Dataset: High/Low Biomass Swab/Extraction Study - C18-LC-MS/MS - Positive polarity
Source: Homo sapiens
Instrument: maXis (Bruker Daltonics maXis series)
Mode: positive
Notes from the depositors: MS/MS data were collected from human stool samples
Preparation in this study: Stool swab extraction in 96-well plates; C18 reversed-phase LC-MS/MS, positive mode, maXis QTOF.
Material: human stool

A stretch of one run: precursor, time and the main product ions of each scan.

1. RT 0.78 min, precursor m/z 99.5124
98.0100 70, 97.9884 35, 97.0283 55, 97.0095 92, 96.0097 44, 90.0117 52, 89.8986 22, 88.0231 100, 88.0047 52, 87.0015 52, 79.9964 44, 78.9981 40, 74.9329 29

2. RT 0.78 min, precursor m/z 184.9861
181.9702 37, 181.9467 37, 180.0223 34, 179.9546 29, 167.0102 38, 162.0080 39, 161.9676 79, 160.9723 29, 159.9722 26, 153.9561 34, 148.9356 29, 146.9647 35, 145.0069 26, 144.9566 37, 143.9958 91, 143.9603 100, 143.9029 36, 140.8615 31, 140.0063 32, 128.9509 26, 127.9727 30, 125.9852 38, 125.9701 26, 125.0613 65, 119.9802 29, 117.9803 59, 117.9591 32, 116.9700 42, 114.9617 26, 101.9480 37, 99.9676 26, 98.9663 39, 97.9923 37, 97.9688 30, 90.0815 27, 84.9594 90

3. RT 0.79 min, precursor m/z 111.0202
100.0300 23, 100.0121 94, 89.0035 100, 78.9984 81

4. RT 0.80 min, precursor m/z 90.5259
88.0233 67, 87.0073 32, 81.0150 28, 80.0142 28, 79.0178 100

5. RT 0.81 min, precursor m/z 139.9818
139.9835 100, 123.0814 11, 121.9731 34, 116.9643 13, 106.9626 12, 98.9550 15, 97.9588 5, 97.0635 18, 88.0270 4, 82.0256 46

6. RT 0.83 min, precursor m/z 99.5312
97.0275 100, 88.0232 49, 84.0147 5, 82.0130 30

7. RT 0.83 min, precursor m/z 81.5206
79.0155 100

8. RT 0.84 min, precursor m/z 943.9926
943.9903 100, 941.5439 12, 863.9056 16, 846.3825 20, 832.8386 19, 827.0880 28, 820.6167 28, 820.5198 20, 806.3722 15, 803.6363 12, 801.3046 3, 778.8120 16, 773.4172 23, 754.2735 3, 748.6000 26, 746.4039 24, 727.9804 25, 695.8093 22, 679.9886 14, 657.9189 28, 643.9242 7, 641.7012 6, 589.6236 21, 568.9096 26, 552.9894 31, 541.6172 16, 531.2198 6, 529.2878 5, 512.0897 15, 467.9835 22, 457.3566 3, 454.8429 15, 397.0289 20, 371.3553 35, 314.2523 20, 233.0872 26

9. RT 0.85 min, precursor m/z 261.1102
261.1139 100, 259.1058 10, 258.2872 5, 258.0700 7, 246.1631 8, 243.1559 8, 243.0536 8, 238.0183 3, 233.0297 7, 229.1490 3, 229.0648 6, 225.9042 4, 221.0477 7, 219.0952 7, 210.9471 6, 207.1393 7, 205.1402 10, 205.0861 6, 203.9289 8, 203.0299 6, 193.0146 10, 191.1189 7, 190.0786 8, 172.0918 8, 162.0044 7, 148.0802 7, 144.9732 7, 143.9958 9, 141.0715 1, 141.0502 9, 140.1638 8, 124.0361 6, 107.0860 11, 105.0772 3

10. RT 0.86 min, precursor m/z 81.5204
79.5187 40, 79.0190 100

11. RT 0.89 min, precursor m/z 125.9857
104.0505 39, 102.9663 31, 84.9602 100

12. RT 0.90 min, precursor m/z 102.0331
100.0339 15, 99.9663 2, 99.9226 7, 97.0289 50, 91.0277 13, 88.0235 100, 87.9916 13, 84.9606 17, 83.0081 8, 79.0174 75

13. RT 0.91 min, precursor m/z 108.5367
106.0393 97, 98.0119 100, 87.0036 88, 86.0294 97, 86.0055 95, 81.0705 80

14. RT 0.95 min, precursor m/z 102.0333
97.0285 40, 96.1197 5, 91.1166 9, 91.0244 33, 88.9415 3, 88.0587 9, 88.0232 100, 84.9582 34, 83.0879 6, 80.0960 12, 80.0426 7, 79.0176 71, 75.0086 15

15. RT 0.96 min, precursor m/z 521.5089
507.9955 54, 507.4977 100, 500.4857 61, 498.9835 54, 498.4917 43, 480.4701 58, 466.0847 54, 465.2095 40, 453.9405 29, 450.2668 31, 443.2658 46, 442.3914 35, 435.9292 37, 382.8567 39, 379.0383 37, 370.9763 44, 365.1519 31, 353.0060 35, 345.2162 46, 337.8640 48, 337.1072 29, 299.9338 32, 298.8296 42, 291.1194 37, 285.1730 53, 282.1125 38, 277.0496 40, 275.1170 47, 254.0994 46, 253.0072 50, 250.9180 33, 238.9518 38, 229.9533 39, 226.9872 30, 204.0510 35, 173.0817 44

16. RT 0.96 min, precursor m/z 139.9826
139.9833 100, 137.9950 13, 128.0201 23, 127.9572 18, 126.9718 24, 121.9676 38, 121.0715 16, 117.9677 28, 116.9663 77, 115.9679 16, 113.1188 22, 112.9560 19, 111.0916 28, 109.0682 9, 109.0267 32, 98.9887 16, 98.9553 20, 97.9883 29, 95.9756 26, 95.0875 25, 82.0239 3, 81.0687 22, 80.9435 27, 76.8729 2

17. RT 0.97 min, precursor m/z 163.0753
163.0732 100, 151.0662 61, 145.0140 41, 144.0126 13, 143.9959 28, 139.9819 68, 138.9871 30, 131.0409 51, 127.1623 13, 125.9857 39, 121.9818 52, 119.0043 39, 116.9033 19, 116.8388 32, 105.0339 59, 97.9923 44, 84.9577 51, 83.0879 54

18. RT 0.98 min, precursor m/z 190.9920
190.9926 24, 173.1132 39, 172.9484 17, 169.9935 43, 169.9728 34, 168.9753 25, 168.0085 29, 167.9770 100, 166.9844 11, 162.0070 27, 160.9939 37, 160.0618 51, 159.0447 34, 155.9707 24, 150.9660 61, 149.9603 31, 148.0923 34, 144.9781 25, 138.9824 23, 132.0031 25, 131.9529 19, 130.0884 60, 130.0618 40, 128.0187 44, 125.9924 32, 123.9698 43, 121.9745 29, 105.9574 22

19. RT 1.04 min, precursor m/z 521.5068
517.2318 31, 510.5030 43, 508.9948 46, 508.4925 45, 507.4920 100, 499.3255 49, 498.9879 46, 498.4974 89, 497.1953 37, 496.1629 31, 493.2841 6, 479.2506 40, 478.2501 26, 476.5428 11, 473.3149 44, 466.6944 28, 463.2903 38, 413.0860 31, 404.4958 39, 401.3390 50, 399.2149 43, 395.4777 58, 385.7018 57, 384.2156 19, 365.1291 50, 344.9909 41, 321.9578 22, 312.0360 41, 311.2533 42, 295.0780 48, 280.2256 39, 278.0631 48, 256.9629 13, 254.9653 35, 221.0478 37, 172.1257 62

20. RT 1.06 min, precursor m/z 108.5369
97.0263 100, 96.0186 63, 95.0118 21, 87.0003 16, 86.0017 41

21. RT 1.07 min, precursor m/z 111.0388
109.0204 39, 100.1015 40, 99.0163 68, 98.0237 32, 97.0310 100, 88.0214 52, 84.0438 59, 79.0160 50, 77.9995 77

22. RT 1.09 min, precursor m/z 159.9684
159.9707 65, 151.9691 40, 145.0617 40, 144.0697 46, 141.9749 43, 141.9554 100, 141.0880 32, 132.0281 59, 130.0435 47, 119.9560 37, 118.8567 48, 118.1015 47, 116.9612 41, 114.0170 29, 113.9958 20, 101.9499 34, 97.9961 55, 97.9684 45

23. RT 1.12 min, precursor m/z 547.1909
545.3483 14, 538.4799 17, 535.2231 20, 527.4871 22, 526.9972 19, 518.9963 19, 503.2468 16, 501.4822 16, 498.4858 21, 495.0914 19, 419.9388 17, 385.9475 18, 365.4442 18, 353.7383 8, 350.9877 21, 341.2416 18, 339.0964 14, 338.1525 9, 338.1080 28, 337.1019 100, 335.2813 16, 324.2340 6, 307.1522 10, 305.1137 18, 286.9280 16, 261.1053 19, 233.0811 28, 214.0655 14, 130.9998 17, 84.9613 20

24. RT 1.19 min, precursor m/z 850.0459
850.0426 41, 823.3067 19, 809.0078 26, 808.2020 17, 807.9963 100, 800.3928 14, 800.0328 17, 776.7324 17, 763.3920 18, 732.6007 22, 682.8740 19, 676.9950 18, 675.9802 23, 611.0025 15, 601.4813 20, 591.7543 17, 583.9596 15, 559.9867 16, 551.2232 16, 543.9753 16, 534.7171 14, 500.0450 15, 474.9075 16, 452.9662 24, 431.9363 17, 411.9427 17, 404.4114 25, 395.0583 20, 371.9070 15, 348.9717 15, 315.9355 20, 305.9929 15, 247.9402 22, 246.9090 17, 213.9782 20, 105.0302 24

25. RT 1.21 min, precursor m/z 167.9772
167.9745 100, 156.0574 28, 149.9902 13, 149.9656 38, 146.0283 19, 145.9971 14, 144.0362 23, 143.9955 36, 139.9817 22, 130.9998 29, 128.0193 15, 126.9537 20, 126.0018 31, 125.9956 22, 125.9862 20, 125.0953 26, 124.0427 21, 121.9721 16, 115.0127 25, 109.0639 22, 108.9518 30, 102.9682 23, 95.0854 32, 84.9601 24

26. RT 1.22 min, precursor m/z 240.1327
231.2846 29, 231.1002 50, 229.0495 53, 223.0473 16, 214.9274 4, 189.0602 17, 185.0170 39, 182.9620 50, 178.1162 22, 172.0943 34, 169.9829 28, 165.2085 17, 164.0822 47, 163.0753 100, 151.8906 54, 133.0879 41, 117.0903 50, 105.0320 69, 100.9906 62, 95.0874 49, 85.0988 49

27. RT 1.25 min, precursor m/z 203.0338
194.9474 82, 194.9197 71, 191.1437 68, 188.1184 15, 187.0101 85, 186.9558 58, 186.0082 68, 184.9711 68, 184.1015 65, 177.1359 32, 176.0263 85, 174.9412 82, 167.1385 17, 163.0233 55, 162.0083 94, 157.9983 72, 157.9333 8, 157.0301 29, 145.0139 31, 143.9964 100, 142.9717 68, 135.0632 48, 133.9771 62, 130.0935 68, 128.9554 62, 105.0364 92, 101.0606 74, 87.0467 80, 84.9577 91

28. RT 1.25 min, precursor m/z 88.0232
88.0214 100, 87.5036 45

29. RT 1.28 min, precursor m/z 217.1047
217.1033 100, 205.1003 24, 201.1108 16, 197.9486 21, 195.0460 32, 194.9391 21, 189.9279 17, 178.9983 15, 177.0988 25, 176.9296 13, 175.9630 19, 173.1026 26, 160.9904 16, 159.0070 22, 153.0864 17, 150.0074 22, 133.9679 28, 131.9642 11, 130.9726 17, 125.9856 19, 109.9065 14, 109.1014 22, 102.9723 21, 87.0578 33

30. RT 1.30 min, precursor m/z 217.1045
217.1039 100, 212.9528 14, 209.0425 19, 206.0237 17, 204.0535 20, 200.9500 12, 200.0154 11, 198.9595 8, 195.0444 16, 194.9445 10, 191.1380 23, 187.1296 8, 186.0406 19, 184.9575 11, 183.9692 2, 183.1072 14, 170.9901 11, 163.0232 23, 162.9343 2, 160.9861 13, 157.0848 8, 151.0708 14, 149.0081 10, 144.0028 16, 133.9632 13, 131.9938 16, 105.0354 19, 97.0967 13

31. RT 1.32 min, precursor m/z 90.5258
88.0791 9, 88.0236 100, 86.0183 17, 79.0990 10, 79.0169 63

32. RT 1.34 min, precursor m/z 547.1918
541.5199 22, 527.4916 20, 527.0022 30, 526.4875 18, 526.0359 22, 524.4867 16, 522.0444 23, 519.5037 16, 512.3325 18, 506.0560 16, 503.2289 18, 485.2972 20, 481.7604 17, 455.4875 19, 430.1779 16, 406.3128 25, 399.0557 22, 387.0262 29, 375.7858 18, 365.1401 16, 338.1073 18, 337.1061 100, 329.1318 23, 312.0322 21, 311.1127 16, 291.0344 18, 282.9878 16, 274.9057 21, 263.0892 34, 248.9470 19, 235.0613 25, 233.0805 41, 230.0345 23, 228.0366 23, 217.0575 20, 215.0527 17

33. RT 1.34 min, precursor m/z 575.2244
547.5325 58, 539.9434 52, 531.3067 57, 526.0633 63, 524.8784 33, 513.9132 37, 505.4077 56, 492.9039 47, 478.9368 20, 478.6888 16, 476.0955 46, 469.7570 20, 465.0418 46, 416.0244 66, 415.8217 34, 395.2283 24, 395.0188 28, 370.0001 14, 369.4420 20, 369.2929 35, 367.1412 48, 366.1463 31, 365.1400 100, 352.1769 39, 351.0063 57, 338.1060 42, 337.1036 85, 289.2733 43, 266.9667 48, 264.3225 20, 261.1072 57, 256.9403 24, 249.0411 25, 227.0679 38, 166.0170 48, 160.9836 39

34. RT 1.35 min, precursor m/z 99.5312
97.0263 14, 97.0106 42, 88.0237 100, 87.0016 69, 79.0187 63

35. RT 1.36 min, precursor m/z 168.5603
166.9765 33, 161.0391 36, 158.9994 37, 151.0942 64, 151.0318 65, 145.9683 59, 144.9602 95, 141.0549 31, 140.9770 54, 140.9487 27, 139.9873 58, 136.9459 30, 128.0538 53, 128.0290 47, 126.9515 44, 125.0701 45, 116.9623 53, 111.0119 24, 108.0303 56, 107.8836 38, 105.9635 35, 105.0317 100, 98.9570 55, 95.0913 73, 85.9446 77, 81.0722 77

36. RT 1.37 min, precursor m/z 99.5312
88.0253 100, 76.5141 14

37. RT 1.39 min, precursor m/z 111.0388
109.0224 19, 106.9625 20, 99.0125 44, 97.0265 32, 96.0125 48, 94.9827 12, 91.0236 22, 89.0146 34, 88.0233 100, 79.0151 46

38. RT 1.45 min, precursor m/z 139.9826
139.9831 100, 138.0417 29, 137.9856 25, 137.0414 5, 126.9636 31, 121.9722 20, 119.0454 32, 117.9697 19, 116.9677 26, 111.9671 32, 98.0729 30, 97.9902 19, 97.0302 34, 95.0487 32, 82.0252 33

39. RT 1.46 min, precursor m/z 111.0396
109.0225 24, 102.0343 44, 101.0106 28, 100.1094 26, 100.0299 34, 99.0401 22, 99.0106 100, 97.0324 49, 88.0231 57, 87.0040 21, 79.0166 81

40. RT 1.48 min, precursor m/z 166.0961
164.0582 40, 163.0270 37, 161.0014 39, 151.9937 53, 150.0854 45, 149.9697 32, 148.9792 35, 147.9739 37, 145.0355 56, 144.0507 47, 143.9958 83, 143.0407 48, 142.9670 38, 139.9780 45, 133.9795 14, 130.9647 38, 125.9854 100, 124.9679 12, 124.0871 30, 121.9700 39, 120.9796 11, 120.0977 63, 119.9757 38, 118.9500 16, 114.0256 46, 107.0798 48, 105.0353 48, 100.9927 35, 98.9567 37, 84.9586 27
